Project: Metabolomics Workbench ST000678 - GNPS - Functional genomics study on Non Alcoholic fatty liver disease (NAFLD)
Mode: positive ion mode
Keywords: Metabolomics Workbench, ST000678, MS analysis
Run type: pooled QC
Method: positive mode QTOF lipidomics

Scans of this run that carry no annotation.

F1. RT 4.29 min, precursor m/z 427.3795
(427.379, 100%) | (410.344, 25%) | (326.356, 18%) |
(105.031, 17%) | (410.374, 15%) | (367.353, 14%) |
(239.233, 12%) | (102.131, 10%) | (326.335, 9%) |
(323.006, 9%) | (59.063, 9%) | (71.091, 6%) |
(102.123, 5%) | (88.114, 2%)

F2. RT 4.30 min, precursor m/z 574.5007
(279.159, 100%) | (557.470, 91%) | (437.432, 50%) |
(149.023, 39%) | (539.452, 31%) | (419.426, 28%) |
(465.434, 27%) | (205.087, 25%) | (574.503, 20%) |
(401.416, 11%) | (296.184, 4%) | (335.322, 4%) |
(521.457, 3%) | (521.413, 3%)

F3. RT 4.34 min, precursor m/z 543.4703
(508.350, 100%) | (508.425, 56%) | (59.064, 51%) |
(483.208, 43%) | (526.115, 36%) | (483.338, 30%) |
(265.185, 26%) | (283.050, 23%) | (508.327, 22%) |
(490.445, 22%) | (508.461, 20%) | (284.053, 19%) |
(494.410, 18%) | (430.388, 16%)

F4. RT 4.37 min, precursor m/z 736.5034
(736.503, 100%) | (413.260, 10%) | (413.282, 5%) |
(59.062, 2%) | (734.195, 1%) | (346.316, 1%) |
(719.535, 1%) | (719.577, 1%) | (701.470, 1%) |
(676.372, 1%)

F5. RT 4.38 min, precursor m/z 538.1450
(223.062, 100%) | (281.050, 79%) | (521.118, 57%) |
(538.145, 51%) | (207.031, 39%) | (299.061, 16%) |
(297.081, 15%) | (503.113, 9%) | (225.043, 4%) |
(415.029, 4%) | (503.090, 3%) | (190.999, 3%) |
(209.017, 2%)

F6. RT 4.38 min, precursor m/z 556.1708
(281.048, 100%) | (556.170, 95%) | (297.080, 78%) |
(355.067, 65%) | (223.065, 63%) | (371.107, 52%) |
(207.033, 43%) | (266.998, 33%) | (299.081, 28%) |
(371.090, 24%) | (521.440, 13%) | (373.083, 9%) |
(371.228, 9%) | (225.052, 7%)

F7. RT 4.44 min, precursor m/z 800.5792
(782.566, 100%) | (800.576, 70%) | (184.072, 15%)

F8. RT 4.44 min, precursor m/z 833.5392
(833.546, 100%) | (760.456, 15%) | (704.386, 10%) |
(598.347, 9%) | (219.174, 6%) | (816.513, 6%) |
(757.568, 6%) | (686.379, 4%) | (775.568, 3%) |
(580.343, 2%) | (775.545, 2%) | (742.459, 2%) |
(648.331, 2%) | (816.548, 2%)

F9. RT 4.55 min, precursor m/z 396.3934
(396.395, 100%) | (59.063, 76%) | (379.353, 9%) |
(295.189, 6%) | (338.338, 3%) | (154.037, 3%) |
(378.346, 2%) | (303.309, 2%) | (118.119, 2%)

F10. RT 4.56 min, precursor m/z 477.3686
(477.373, 100%) | (417.162, 15%) | (59.064, 15%) |
(335.174, 10%) | (459.416, 7%) | (436.317, 5%) |
(361.096, 4%) | (460.313, 3%) | (376.292, 3%) |
(305.026, 3%) | (279.115, 3%) | (445.414, 2%) |
(223.055, 2%) | (271.217, 2%)

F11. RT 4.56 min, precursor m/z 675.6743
(338.342, 100%) | (184.072, 57%) | (675.672, 51%) |
(185.076, 28%) | (397.292, 12%) | (321.309, 10%) |
(186.076, 10%) | (616.187, 7%) | (285.157, 5%) |
(303.298, 4%) | (640.623, 4%) | (639.537, 4%) |
(59.060, 4%) | (658.484, 3%)

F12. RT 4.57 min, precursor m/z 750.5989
(413.266, 100%) | (750.590, 34%) | (690.451, 9%) |
(184.072, 5%)

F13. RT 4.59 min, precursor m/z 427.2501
(427.251, 100%) | (179.002, 14%) | (410.392, 9%) |
(164.983, 8%) | (247.062, 7%) | (165.088, 5%) |
(261.079, 5%) | (409.367, 4%) | (329.143, 3%) |
(105.028, 2%) | (383.055, 1%) | (59.069, 1%) |
(205.123, 1%) | (88.118, 1%)

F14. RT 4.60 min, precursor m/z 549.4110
(549.416, 100%) | (489.246, 17%) | (532.407, 10%) |
(469.350, 6%) | (429.323, 5%) | (489.268, 5%) |
(133.103, 3%) | (531.406, 3%) | (361.259, 3%) |
(266.115, 2%) | (490.254, 2%) | (403.304, 2%) |
(199.153, 2%) | (432.381, 2%)

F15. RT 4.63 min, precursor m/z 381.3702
(381.374, 100%) | (102.129, 95%) | (339.337, 36%) |
(364.314, 28%) | (363.322, 28%) | (103.131, 28%) |
(233.226, 18%) | (280.178, 13%) | (364.300, 11%) |
(363.350, 11%) | (60.082, 6%) | (209.075, 6%) |
(331.299, 4%) | (313.295, 3%)

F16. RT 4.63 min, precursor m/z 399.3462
(382.373, 100%) | (317.124, 80%) | (382.361, 53%) |
(399.350, 50%) | (299.153, 50%) | (339.320, 26%) |
(199.066, 25%) | (382.394, 21%) | (340.357, 20%) |
(338.963, 20%) | (255.195, 17%) | (199.142, 15%) |
(157.098, 14%) | (67.057, 12%)

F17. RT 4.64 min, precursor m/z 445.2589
(427.248, 100%) | (445.256, 45%) | (428.374, 36%) |
(427.344, 27%) | (179.002, 25%) | (165.100, 24%) |
(399.355, 15%) | (289.295, 12%) | (164.984, 9%) |
(163.080, 9%) | (197.114, 8%) | (392.362, 7%) |
(345.282, 7%) | (83.091, 5%)

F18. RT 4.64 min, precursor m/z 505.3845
(505.391, 100%) | (445.367, 24%) | (427.361, 14%) |
(487.372, 10%) | (333.235, 8%) | (417.371, 6%) |
(403.359, 6%) | (207.140, 6%) | (375.286, 5%) |
(469.430, 5%) | (445.342, 5%) | (263.202, 4%) |
(291.240, 4%) | (361.308, 4%)

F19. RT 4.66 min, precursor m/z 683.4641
(623.313, 100%) | (622.309, 17%) | (624.435, 16%) |
(511.193, 11%) | (510.189, 9%) | (567.251, 9%) |
(500.445, 8%) | (566.249, 5%) | (621.316, 4%) |
(643.287, 3%) | (455.128, 2%)

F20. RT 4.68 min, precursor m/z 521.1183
(281.054, 100%) | (223.060, 75%) | (415.032, 34%) |
(400.984, 33%) | (521.126, 14%) | (102.138, 4%)

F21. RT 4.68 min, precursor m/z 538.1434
(521.115, 100%) | (281.052, 94%) | (223.062, 52%) |
(538.143, 45%) | (503.113, 31%) | (207.032, 29%) |
(297.078, 11%) | (299.060, 11%) | (400.989, 10%) |
(415.035, 8%) | (489.057, 7%) | (147.070, 3%) |
(505.112, 3%) | (341.018, 3%)

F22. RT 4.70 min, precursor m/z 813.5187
(795.587, 100%) | (377.173, 98%) | (795.560, 91%) |
(184.075, 56%) | (595.343, 39%) | (595.390, 31%) |
(248.163, 24%) | (628.550, 24%) | (795.534, 20%) |
(643.304, 16%) | (219.170, 9%) | (645.317, 8%) |
(219.180, 7%) | (193.137, 7%)

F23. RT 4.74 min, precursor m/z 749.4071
(749.407, 100%) | (129.101, 45%) | (643.295, 15%) |
(87.056, 11%) | (184.076, 6%) | (129.140, 4%) |
(622.316, 3%) | (128.123, 1%) | (621.283, 1%)

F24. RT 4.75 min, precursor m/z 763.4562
(143.154, 100%) | (763.452, 82%) | (703.297, 24%) |
(143.117, 10%) | (643.293, 8%) | (143.130, 4%) |
(481.346, 2%)

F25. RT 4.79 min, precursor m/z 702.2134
(702.212, 100%) | (371.101, 78%) | (355.070, 72%) |
(445.120, 58%) | (429.089, 58%) | (341.018, 32%) |
(281.051, 22%) | (667.175, 22%) | (223.063, 18%) |
(297.082, 14%) | (266.999, 13%) | (519.138, 5%) |
(207.032, 5%) | (315.093, 5%)

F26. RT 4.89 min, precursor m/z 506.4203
(88.114, 100%) | (446.376, 25%) | (399.128, 8%) |
(428.351, 8%) | (418.377, 6%) | (177.094, 5%) |
(488.408, 5%) | (348.265, 5%) | (428.385, 4%) |
(400.379, 4%) | (489.301, 3%) | (489.322, 3%) |
(348.254, 2%) | (207.138, 2%)

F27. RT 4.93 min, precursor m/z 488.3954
(327.251, 100%) | (488.390, 73%) | (428.362, 24%) |
(446.369, 6%) | (453.352, 3%) | (57.072, 2%) |
(165.096, 2%)

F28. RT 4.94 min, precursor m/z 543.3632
(510.369, 100%) | (543.359, 44%) | (428.369, 17%) |
(541.631, 5%) | (508.338, 3%) | (499.381, 3%) |
(483.346, 3%) | (59.062, 2%) | (253.043, 2%)

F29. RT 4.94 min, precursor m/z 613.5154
(356.069, 100%) | (281.049, 82%) | (282.053, 79%) |
(355.069, 42%) | (335.125, 34%) | (371.100, 32%) |
(596.132, 32%) | (372.100, 31%) | (297.085, 30%) |
(298.083, 22%) | (223.064, 19%) | (268.003, 17%) |
(207.030, 16%) | (488.057, 12%)

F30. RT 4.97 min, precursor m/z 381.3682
(102.129, 100%) | (349.315, 79%) | (103.133, 61%) |
(227.174, 15%) | (214.988, 15%) | (298.144, 13%) |
(153.127, 10%) | (339.333, 9%) | (321.155, 9%) |
(109.106, 8%) | (60.082, 8%) | (260.957, 4%) |
(59.067, 4%) | (137.132, 3%)
